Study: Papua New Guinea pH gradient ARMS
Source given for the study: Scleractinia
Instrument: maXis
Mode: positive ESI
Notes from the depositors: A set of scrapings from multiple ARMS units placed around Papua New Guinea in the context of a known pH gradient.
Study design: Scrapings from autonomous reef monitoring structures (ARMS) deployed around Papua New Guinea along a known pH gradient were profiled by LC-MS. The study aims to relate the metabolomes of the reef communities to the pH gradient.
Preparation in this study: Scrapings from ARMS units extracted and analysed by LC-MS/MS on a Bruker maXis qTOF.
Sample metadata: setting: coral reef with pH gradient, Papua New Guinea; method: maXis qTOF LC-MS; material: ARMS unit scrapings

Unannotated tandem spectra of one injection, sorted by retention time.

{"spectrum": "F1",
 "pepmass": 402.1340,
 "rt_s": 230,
 "mz": [102.092,107.051,115.055,120.080,123.043,141.055,149.055,151.022,174.054,175.057,197.089,199.108,203.039,204.044,214.046,224.082,227.877,240.109,243.149,267.117,268.095,269.099,274.136,276.127,277.975,283.189,284.356,370.158],
 "RelativeIntensity": [16,16,15,41,16,15,15,17,100,32,15,15,14,14,16,15,15,15,14,16,70,23,15,14,14,16,16,18]}

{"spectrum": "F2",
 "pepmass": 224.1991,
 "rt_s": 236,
 "mz": [96.950,99.972,101.949,105.066,121.103,132.951,134.101,135.117,141.935,143.028,144.015,145.015,145.065,149.137,158.964,160.986,166.057,178.159,181.179,188.031,189.165,191.072,194.193,208.164,210.184,211.092,222.179,224.200],
 "RelativeIntensity": [7,8,22,6,6,11,7,9,7,7,9,8,7,9,7,8,8,8,9,8,9,6,9,8,25,9,9,100]}

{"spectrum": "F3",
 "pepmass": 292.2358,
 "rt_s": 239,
 "mz": [100.971,115.968,117.961,117.998,138.849,148.113,155.084,162.099,167.036,170.956,171.078,175.147,181.099,183.035,184.925,187.911,192.174,201.155,205.197,220.021,232.206,233.206,234.196,250.216,251.220,264.017,275.213,292.238],
 "RelativeIntensity": [15,13,15,13,16,13,14,15,17,14,16,17,14,14,15,14,100,18,13,14,38,16,30,38,18,19,14,18]}

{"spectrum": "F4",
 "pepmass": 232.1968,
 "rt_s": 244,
 "mz": [105.067,112.111,120.058,120.095,121.103,123.117,127.028,131.001,143.073,145.020,145.101,147.124,159.118,160.141,173.130,177.024,179.048,184.119,186.014,195.179,197.170,209.194,210.172,210.204,222.228,223.192,225.193,232.199],
 "RelativeIntensity": [17,16,18,15,15,15,16,14,17,17,18,18,20,16,17,14,18,17,15,16,17,100,15,18,17,42,16,18]}

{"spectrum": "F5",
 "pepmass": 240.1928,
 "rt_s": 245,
 "mz": [101.951,107.049,107.090,114.952,115.055,116.002,118.108,119.003,127.061,139.121,143.087,147.973,159.122,159.967,166.137,168.121,175.115,181.094,194.191,195.079,197.167,202.184,208.187,210.187,219.074,231.199,232.166,240.194],
 "RelativeIntensity": [23,17,20,16,18,20,19,21,20,25,17,21,17,18,20,20,17,16,100,22,17,21,85,22,24,18,20,21]}

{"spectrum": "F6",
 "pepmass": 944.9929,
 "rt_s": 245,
 "mz": [116.071,158.959,229.146,282.105,325.094,346.232,408.251,425.183,603.006,605.349,626.996,646.849,668.334,674.326,702.844,728.370,743.335,745.735,746.975,765.483,779.955,814.358,829.317,834.000,872.011,874.028,914.115,945.001],
 "RelativeIntensity": [46,41,33,33,41,32,31,36,31,34,22,29,29,24,16,45,30,32,33,42,58,46,29,48,42,37,41,100]}

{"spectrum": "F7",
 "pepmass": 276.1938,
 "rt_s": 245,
 "mz": [95.090,112.080,119.087,121.107,123.113,125.117,126.112,132.099,138.994,140.071,141.075,143.056,151.019,155.057,161.132,170.961,174.952,176.067,178.080,184.065,202.161,206.113,207.137,214.926,220.133,258.225,274.139,276.195],
 "RelativeIntensity": [16,17,15,15,15,15,14,13,18,100,16,21,13,23,18,15,13,13,16,15,13,13,15,14,15,16,15,48]}

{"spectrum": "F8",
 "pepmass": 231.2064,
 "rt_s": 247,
 "mz": [97.070,100.109,103.962,105.065,108.031,109.102,110.105,121.105,128.068,133.098,136.093,145.961,152.063,158.999,159.055,165.023,167.922,171.198,185.063,192.934,209.049,209.195,212.958,214.162,222.225,224.199,226.200,231.207],
 "RelativeIntensity": [14,17,12,15,16,15,12,18,12,11,14,10,14,13,15,11,13,11,16,13,12,25,17,14,11,13,11,100]}

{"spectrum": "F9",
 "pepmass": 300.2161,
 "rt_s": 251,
 "mz": [119.083,120.087,125.019,127.034,128.061,129.072,131.049,142.999,162.127,163.025,174.923,182.016,195.074,208.024,208.075,223.068,231.218,240.137,248.886,250.085,254.103,257.132,261.108,262.080,271.120,282.104,284.114,298.134],
 "RelativeIntensity": [13,13,14,12,13,14,12,15,12,12,15,13,13,12,15,14,14,13,13,13,12,13,15,14,14,16,14,100]}

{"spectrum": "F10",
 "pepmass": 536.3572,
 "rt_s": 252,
 "mz": [147.112,157.103,183.113,201.036,204.058,227.111,237.208,250.125,259.188,267.068,291.083,298.147,369.190,370.315,375.045,387.268,407.001,413.394,424.929,425.224,432.987,450.073,500.330,501.350,518.346,520.345,527.920,536.359],
 "RelativeIntensity": [16,15,18,12,14,11,12,11,13,13,14,11,12,11,11,13,13,13,14,13,14,14,11,11,25,15,11,100]}

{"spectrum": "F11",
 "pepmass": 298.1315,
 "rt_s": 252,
 "mz": [98.096,107.050,113.063,117.068,117.961,130.064,130.997,136.058,140.917,156.084,164.048,176.934,177.019,185.106,188.919,194.946,204.929,213.115,221.061,230.888,233.098,234.937,235.071,240.139,250.944,268.964,283.119,298.133],
 "RelativeIntensity": [10,10,9,11,14,8,9,10,10,12,11,8,12,10,13,11,11,14,9,11,13,9,13,11,10,15,9,100]}

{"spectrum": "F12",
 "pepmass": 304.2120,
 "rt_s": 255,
 "mz": [101.059,109.068,109.103,126.094,136.972,137.008,145.015,155.081,171.076,172.063,175.102,190.116,193.069,201.157,203.128,204.102,205.094,205.140,218.101,229.026,237.935,239.113,246.136,260.144,261.158,274.927,302.206,304.212],
 "RelativeIntensity": [11,11,43,13,13,13,12,13,13,11,11,11,12,10,28,11,12,22,26,11,11,12,13,12,20,10,11,100]}

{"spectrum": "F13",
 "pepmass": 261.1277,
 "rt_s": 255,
 "mz": [91.055,101.949,107.088,109.099,112.081,119.038,119.085,120.078,120.928,121.105,133.100,136.061,137.074,149.062,152.070,155.104,159.028,160.953,167.142,169.100,186.131,197.969,214.990,222.041,224.195,236.939,246.223,261.131],
 "RelativeIntensity": [70,28,30,32,30,30,70,36,27,33,47,100,30,52,47,38,28,32,68,32,63,29,31,35,28,43,43,42]}

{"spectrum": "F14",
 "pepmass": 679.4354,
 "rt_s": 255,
 "mz": [166.086,207.034,234.089,249.175,269.124,270.142,271.123,288.157,298.134,298.168,315.142,327.179,342.119,373.138,374.142,375.150,389.150,395.092,395.152,434.213,454.491,516.052,533.288,541.722,586.721,633.265,649.687,679.439],
 "RelativeIntensity": [17,14,17,18,13,17,21,14,14,20,14,17,19,100,57,21,14,15,21,19,16,17,14,15,13,15,17,33]}

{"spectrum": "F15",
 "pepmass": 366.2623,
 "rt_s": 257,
 "mz": [152.143,212.164,213.166,366.264],
 "RelativeIntensity": [26,100,19,56]}

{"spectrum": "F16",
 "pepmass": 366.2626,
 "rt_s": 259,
 "mz": [93.098,94.066,107.090,109.104,119.087,132.929,152.142,153.143,154.948,194.113,194.152,205.018,211.897,212.162,213.169,227.109,230.106,250.106,265.889,270.095,277.170,285.197,288.036,303.104,304.012,308.158,349.135,366.263],
 "RelativeIntensity": [8,9,7,8,8,8,35,8,9,8,8,8,8,100,13,8,8,7,8,8,9,9,8,8,8,8,7,59]}

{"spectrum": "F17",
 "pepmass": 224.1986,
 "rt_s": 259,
 "mz": [96.080,101.951,109.101,109.993,114.090,123.113,126.125,132.963,135.938,137.978,138.999,139.011,143.955,167.034,167.139,169.098,179.016,183.097,189.160,191.064,202.949,208.207,210.183,216.970,221.029,222.193,222.220,224.200],
 "RelativeIntensity": [17,22,15,21,16,15,17,18,16,18,20,22,15,17,20,22,18,17,19,19,19,49,32,17,20,18,23,100]}

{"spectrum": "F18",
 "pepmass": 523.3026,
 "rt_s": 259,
 "mz": [113.059,118.069,131.088,138.067,139.095,163.132,168.973,169.155,173.083,199.108,224.202,224.224,226.216,227.215,236.143,250.099,288.198,308.934,310.184,329.170,360.233,375.077,382.855,433.265,474.076,488.276,505.981,506.303],
 "RelativeIntensity": [10,10,11,9,8,9,9,15,9,9,18,11,100,29,11,14,9,9,10,12,9,10,9,10,9,17,11,9]}

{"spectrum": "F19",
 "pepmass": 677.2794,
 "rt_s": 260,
 "mz": [129.102,133.984,159.088,182.070,211.103,226.794,273.060,305.147,307.129,329.090,341.118,342.117,343.133,373.140,374.144,375.153,376.696,385.133,407.198,411.067,412.129,413.135,466.983,479.102,528.309,534.222,569.145,589.188],
 "RelativeIntensity": [10,10,10,11,9,10,10,11,10,9,20,17,14,100,53,10,10,10,10,12,10,13,14,10,11,10,10,10]}

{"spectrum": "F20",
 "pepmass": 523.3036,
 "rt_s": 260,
 "mz": [98.975,115.085,122.029,144.106,169.025,170.160,197.153,222.193,224.202,225.205,226.217,242.135,250.092,251.168,272.133,274.216,279.195,326.204,335.205,373.159,376.233,395.483,404.481,431.283,433.692,465.238,504.357,521.234],
 "RelativeIntensity": [7,7,7,8,7,7,7,6,7,12,100,7,21,7,6,6,7,6,6,6,7,10,7,7,7,7,8,7]}

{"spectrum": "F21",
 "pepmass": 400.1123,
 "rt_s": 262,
 "mz": [109.099,123.082,127.003,128.048,139.948,186.971,188.923,195.004,195.103,195.964,211.051,212.024,213.999,220.880,241.117,265.095,268.139,317.237,318.089,320.160,335.172,340.142,356.143,357.123,367.128,372.138,382.105,400.115],
 "RelativeIntensity": [18,18,20,19,20,24,24,19,18,19,24,24,18,20,28,18,22,33,19,23,19,22,23,19,20,22,33,100]}

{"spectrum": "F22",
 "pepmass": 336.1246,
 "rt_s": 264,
 "mz": [109.063,110.093,129.074,135.080,142.075,150.975,157.100,158.107,167.087,168.092,173.133,176.932,183.117,184.118,197.136,199.132,216.039,216.065,243.941,250.150,254.154,258.090,272.991,281.086,295.200,308.133,310.130,330.926],
 "RelativeIntensity": [12,14,12,11,16,12,49,20,13,34,11,12,100,14,16,12,12,12,20,12,38,13,12,13,14,20,28,15]}

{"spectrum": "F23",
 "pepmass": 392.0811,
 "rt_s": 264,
 "mz": [121.063,122.069,130.105,137.093,143.074,150.091,156.007,163.121,186.922,190.023,220.901,221.989,222.991,223.988,224.987,234.185,235.987,249.122,252.927,255.107,256.096,280.950,308.137,331.147,357.115,358.101,374.080,392.085],
 "RelativeIntensity": [26,14,15,15,51,23,15,16,14,15,14,42,23,100,41,16,14,14,19,17,16,16,17,15,15,17,19,18]}

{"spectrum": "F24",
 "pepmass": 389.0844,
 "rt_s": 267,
 "mz": [117.079,121.026,121.066,143.072,147.079,150.091,159.085,159.120,162.092,167.172,168.997,182.097,187.112,211.074,221.990,222.992,223.989,235.987,236.902,246.990,249.112,256.096,260.102,262.112,287.185,288.151,311.205,380.165],
 "RelativeIntensity": [5,5,35,32,5,13,6,5,8,6,7,5,6,6,100,10,50,6,7,5,6,12,5,5,5,5,5,5]}

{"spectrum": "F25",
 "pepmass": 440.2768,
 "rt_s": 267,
 "mz": [105.077,141.064,143.068,147.122,158.025,169.100,178.133,185.093,189.034,197.105,202.954,212.021,218.194,231.221,237.101,253.926,277.170,286.157,296.293,297.298,299.803,302.898,317.202,343.667,364.190,375.847,400.121,402.134],
 "RelativeIntensity": [15,16,15,15,15,34,15,18,14,17,15,24,18,16,19,14,15,14,100,16,18,17,14,21,18,16,20,21]}

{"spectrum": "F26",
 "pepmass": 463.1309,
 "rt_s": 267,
 "mz": [128.070,133.048,169.051,182.115,187.104,192.975,194.888,225.124,232.154,245.158,250.062,270.144,270.920,290.212,293.097,310.822,353.181,376.129,383.276,397.192,399.146,406.107,407.837,420.122,442.966,446.080,449.111,463.131],
 "RelativeIntensity": [14,17,19,19,15,17,18,15,19,15,17,14,14,14,15,15,19,15,16,17,18,16,18,18,19,14,16,100]}

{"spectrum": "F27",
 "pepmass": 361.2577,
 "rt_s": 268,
 "mz": [112.088,114.104,119.084,121.099,122.106,130.087,137.064,146.096,160.133,161.133,174.096,175.146,185.130,203.141,214.127,214.158,231.137,232.165,234.182,268.159,283.215,284.199,285.206,301.227,326.222,343.245,344.238,361.258],
 "RelativeIntensity": [24,29,24,78,25,22,18,28,15,21,15,41,27,88,22,27,36,29,19,17,25,36,33,21,28,53,23,100]}

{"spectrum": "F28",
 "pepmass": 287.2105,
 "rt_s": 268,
 "mz": [95.051,104.996,105.073,134.101,137.073,138.141,139.020,150.074,151.087,161.133,175.126,176.130,187.052,194.138,203.114,204.118,217.131,218.144,219.156,232.937,242.150,243.149,244.166,254.963,258.186,259.213,271.182,287.210],
 "RelativeIntensity": [10,10,12,10,15,11,11,11,27,11,13,11,14,10,10,15,11,10,11,11,19,10,10,13,11,10,11,100]}

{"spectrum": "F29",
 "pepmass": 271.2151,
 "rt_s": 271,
 "mz": [90.057,96.986,110.978,118.069,131.024,132.083,135.092,136.100,137.106,146.100,148.099,149.105,155.084,173.114,177.139,178.153,187.126,189.048,198.104,201.141,202.148,207.118,209.971,214.952,228.160,241.173,269.199,271.216],
 "RelativeIntensity": [6,5,7,5,5,5,31,29,7,6,5,7,5,6,8,8,11,6,5,9,5,5,6,5,9,5,6,100]}

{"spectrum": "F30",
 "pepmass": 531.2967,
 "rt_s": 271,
 "mz": [111.045,136.079,137.045,139.032,168.098,173.122,176.033,189.108,192.111,194.999,236.164,276.193,304.181,306.212,339.683,349.890,366.153,413.309,415.724,431.250,469.196,490.887,513.288,514.294,515.292,517.682,520.766,531.302],
 "RelativeIntensity": [22,11,13,11,16,11,11,11,11,14,39,11,12,11,12,12,11,12,12,14,11,11,54,36,36,12,14,100]}

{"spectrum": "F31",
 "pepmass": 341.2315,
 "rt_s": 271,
 "mz": [96.999,123.080,128.057,160.028,200.151,212.137,221.953,228.102,230.121,230.158,237.034,240.135,241.056,249.125,250.244,254.188,256.195,271.132,279.183,281.198,282.184,283.185,284.191,296.214,297.197,324.207,326.201,341.234],
 "RelativeIntensity": [12,15,14,13,13,11,14,10,12,22,12,61,10,13,11,31,11,11,18,11,100,29,11,18,11,16,11,27]}

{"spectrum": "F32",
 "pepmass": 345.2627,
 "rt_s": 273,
 "mz": [93.071,105.067,107.084,107.963,117.068,119.086,149.103,150.086,154.057,155.091,175.115,178.114,183.110,185.133,197.055,205.100,216.050,220.006,231.060,250.102,254.150,257.119,261.204,283.266,286.212,312.220,328.238,345.262],
 "RelativeIntensity": [18,14,16,15,15,15,17,14,15,14,16,15,15,20,15,15,16,16,16,17,15,15,14,16,100,17,16,35]}

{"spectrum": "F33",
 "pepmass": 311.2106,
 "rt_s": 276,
 "mz": [107.084,109.995,113.108,118.949,120.045,124.011,129.097,136.053,155.000,159.113,161.097,171.119,172.094,181.092,183.121,194.096,195.094,196.106,207.106,216.112,224.107,225.111,233.104,250.210,252.908,258.132,292.259,294.287],
 "RelativeIntensity": [8,7,8,10,8,11,8,8,8,10,10,8,9,15,9,73,21,8,9,8,100,23,8,8,14,8,9,9]}

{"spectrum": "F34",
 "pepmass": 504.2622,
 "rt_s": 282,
 "mz": [107.049,161.089,163.065,168.038,169.097,173.135,206.928,215.098,219.118,236.143,262.212,272.205,290.717,291.090,303.210,339.217,348.216,351.041,351.239,357.036,366.091,434.161,486.246,486.273,487.245,488.170,498.713,504.265],
 "RelativeIntensity": [8,9,8,8,13,8,8,8,10,8,10,8,14,9,10,8,9,10,8,9,8,9,30,12,9,9,9,100]}

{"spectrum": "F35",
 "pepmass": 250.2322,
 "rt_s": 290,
 "mz": [99.990,105.071,106.085,115.959,119.081,128.050,135.115,136.005,137.133,140.918,143.085,145.094,148.087,149.135,150.094,155.044,156.171,157.104,170.069,171.119,175.144,187.148,193.083,195.032,199.035,200.943,208.046,248.210],
 "RelativeIntensity": [13,10,9,10,11,11,13,11,10,10,18,10,10,10,10,11,10,10,10,10,11,10,12,10,9,9,12,100]}

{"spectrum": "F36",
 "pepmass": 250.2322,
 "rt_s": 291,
 "mz": [95.051,106.075,109.087,121.026,128.059,129.077,131.004,133.104,157.026,159.118,161.133,163.096,165.010,166.941,173.133,175.084,177.003,178.131,183.033,184.949,185.052,187.148,191.130,193.122,202.960,205.118,209.061,248.202],
 "RelativeIntensity": [47,36,34,35,36,42,42,35,36,47,100,47,41,62,57,44,33,37,37,37,33,43,36,37,34,35,37,67]}

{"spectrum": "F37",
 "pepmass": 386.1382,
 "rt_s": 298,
 "mz": [107.048,113.116,121.098,130.997,134.092,143.085,147.083,158.927,159.072,162.019,167.113,170.072,191.998,196.120,217.067,224.113,235.080,237.034,244.124,252.101,253.104,254.076,254.113,263.138,279.211,280.086,328.062,346.184],
 "RelativeIntensity": [9,5,5,5,4,4,5,4,8,14,5,6,5,5,5,4,4,5,5,100,21,5,5,5,5,4,5,6]}

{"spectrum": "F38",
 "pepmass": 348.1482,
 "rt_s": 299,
 "mz": [107.084,119.086,120.089,130.086,131.094,138.101,141.047,150.050,150.086,153.073,159.007,159.047,169.069,181.024,186.144,198.121,211.063,217.154,230.909,256.198,261.999,262.151,288.224,292.178,307.170,324.919,336.160,343.158],
 "RelativeIntensity": [12,12,13,100,11,12,12,11,13,11,14,11,14,13,12,15,15,11,12,11,13,18,14,13,11,15,12,11]}

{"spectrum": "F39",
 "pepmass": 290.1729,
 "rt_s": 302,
 "mz": [105.074,111.079,113.106,121.101,123.078,124.071,132.993,136.935,137.077,145.098,150.094,151.071,154.050,159.113,168.074,171.073,173.097,181.051,187.148,189.129,197.097,215.142,216.162,234.077,244.170,245.172,245.209,249.075],
 "RelativeIntensity": [19,13,15,15,17,13,15,15,15,17,16,13,32,15,21,14,19,13,14,26,13,22,14,16,100,15,18,13]}

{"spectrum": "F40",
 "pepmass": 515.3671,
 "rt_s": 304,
 "mz": [104.109,121.103,124.060,133.096,134.094,142.938,143.083,145.056,149.028,172.097,210.015,216.065,259.198,265.172,267.039,276.163,289.030,302.054,309.018,373.174,389.162,399.206,410.143,452.305,495.347,498.308,513.351,515.369],
 "RelativeIntensity": [17,19,19,18,19,22,18,22,16,21,17,20,19,18,16,18,16,16,26,19,17,18,18,21,18,19,51,100]}

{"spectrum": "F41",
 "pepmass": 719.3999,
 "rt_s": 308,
 "mz": [109.098,147.120,149.132,159.118,161.130,175.145,177.160,187.151,191.178,195.182,209.191,214.156,215.181,229.193,231.212,233.185,241.198,269.229,313.255,336.109,364.209,372.202,378.944,405.354,423.360,441.372,442.409,663.277],
 "RelativeIntensity": [20,34,33,20,36,21,26,21,44,24,28,21,25,30,25,35,22,20,21,22,21,21,21,23,100,29,21,22]}

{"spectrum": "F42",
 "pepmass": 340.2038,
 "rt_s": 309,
 "mz": [98.976,99.045,107.051,108.091,123.089,130.086,131.089,151.024,152.933,170.995,183.103,183.127,187.102,199.032,203.025,203.195,219.053,232.163,238.280,241.172,245.052,247.901,249.172,250.172,256.169,268.293,321.199,338.213],
 "RelativeIntensity": [10,10,7,8,7,100,21,6,6,6,7,8,6,7,8,6,9,8,8,8,7,6,6,8,7,6,6,6]}

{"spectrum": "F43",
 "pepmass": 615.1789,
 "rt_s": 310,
 "mz": [95.092,107.963,143.090,144.068,168.113,171.109,173.133,189.135,198.099,247.031,271.228,297.138,303.089,328.101,331.187,359.059,388.240,444.132,449.272,464.016,493.043,495.017,574.117,610.792,612.277,613.082,613.301,615.180],
 "RelativeIntensity": [6,8,6,8,8,7,6,7,6,7,6,7,7,7,6,7,8,6,7,7,7,7,8,6,10,7,6,100]}

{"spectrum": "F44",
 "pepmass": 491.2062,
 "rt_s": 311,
 "mz": [134.097,143.026,178.083,195.115,196.097,197.100,221.127,222.130,248.145,250.154,252.078,264.137,297.080,318.127,351.152,363.148,364.155,388.196,391.145,406.151,414.173,415.184,420.172,446.184,448.168,463.213,473.195,491.207],
 "RelativeIntensity": [14,15,26,14,41,23,100,18,14,15,19,25,13,16,13,41,15,14,36,23,19,13,19,14,20,17,38,72]}

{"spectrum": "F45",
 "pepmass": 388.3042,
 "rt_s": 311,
 "mz": [97.103,98.060,107.087,110.100,111.083,114.094,121.079,128.107,135.080,142.092,148.992,154.080,156.138,157.096,180.067,212.162,217.082,247.056,256.128,265.127,269.082,278.285,279.286,294.277,322.309,323.313,324.289,325.294],
 "RelativeIntensity": [8,11,15,10,9,10,9,10,8,8,8,8,14,10,9,13,12,9,10,8,8,38,22,8,24,14,100,18]}

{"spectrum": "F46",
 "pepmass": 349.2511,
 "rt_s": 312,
 "mz": [97.064,100.112,130.063,131.086,135.050,145.101,146.117,147.120,159.115,160.121,173.103,173.128,175.113,175.150,177.125,179.108,187.154,215.145,231.212,236.979,248.024,248.899,261.149,281.187,301.180,329.115,332.294,347.220],
 "RelativeIntensity": [13,46,14,13,13,19,100,13,13,14,13,14,14,14,20,12,12,12,15,14,12,13,28,12,12,12,12,20]}

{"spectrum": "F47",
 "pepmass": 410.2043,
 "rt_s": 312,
 "mz": [95.088,112.117,123.117,131.070,146.062,157.096,175.076,183.008,183.998,210.979,221.082,229.053,233.122,234.145,235.150,236.150,239.092,255.104,261.002,272.137,282.082,303.252,306.201,347.256,367.049,368.247,370.220,381.195],
 "RelativeIntensity": [23,17,20,20,21,20,21,19,18,18,21,19,18,100,17,19,22,19,20,18,20,24,41,18,22,22,23,19]}

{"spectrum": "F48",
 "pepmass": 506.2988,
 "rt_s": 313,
 "mz": [100.111,121.097,124.133,133.099,143.088,145.101,147.118,148.111,149.117,161.129,175.148,179.014,190.177,191.178,203.173,215.015,216.013,217.199,218.895,219.124,232.066,236.159,245.230,258.158,260.119,283.089,355.179,444.115],
 "RelativeIntensity": [7,11,7,11,8,6,7,100,11,6,7,6,8,10,10,9,9,11,7,7,8,7,6,7,7,6,9,7]}

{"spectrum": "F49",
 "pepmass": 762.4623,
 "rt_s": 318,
 "mz": [167.062,196.132,197.140,245.231,273.187,291.196,310.209,315.235,321.282,331.227,351.251,363.333,369.272,394.729,409.148,431.675,500.412,517.426,599.474,617.492,618.506,635.505,653.519,655.510,674.089,707.539,725.591,745.451],
 "RelativeIntensity": [16,100,25,26,32,24,23,31,23,17,19,17,18,17,16,18,21,16,21,31,21,35,29,16,17,24,21,30]}

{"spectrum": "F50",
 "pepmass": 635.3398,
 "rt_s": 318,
 "mz": [114.105,120.091,121.059,136.067,137.040,139.006,150.077,172.113,187.142,201.166,222.044,239.171,241.161,305.171,321.117,360.270,361.133,361.177,380.200,400.256,430.869,482.794,496.029,518.062,530.140,550.354,626.832,635.340],
 "RelativeIntensity": [21,25,18,17,19,18,17,19,23,21,18,18,20,17,18,19,26,20,19,19,19,20,19,21,21,21,18,100]}

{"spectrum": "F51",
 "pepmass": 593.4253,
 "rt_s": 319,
 "mz": [114.129,115.133,130.999,138.989,160.134,161.140,203.192,211.158,220.180,225.168,242.104,247.028,271.241,283.112,327.143,330.188,341.275,367.072,368.062,369.075,369.278,370.282,395.334,488.223,520.139,550.265,573.088,577.269],
 "RelativeIntensity": [100,19,11,11,12,10,11,10,10,11,13,11,15,12,15,13,29,26,19,10,87,20,12,11,12,12,11,12]}
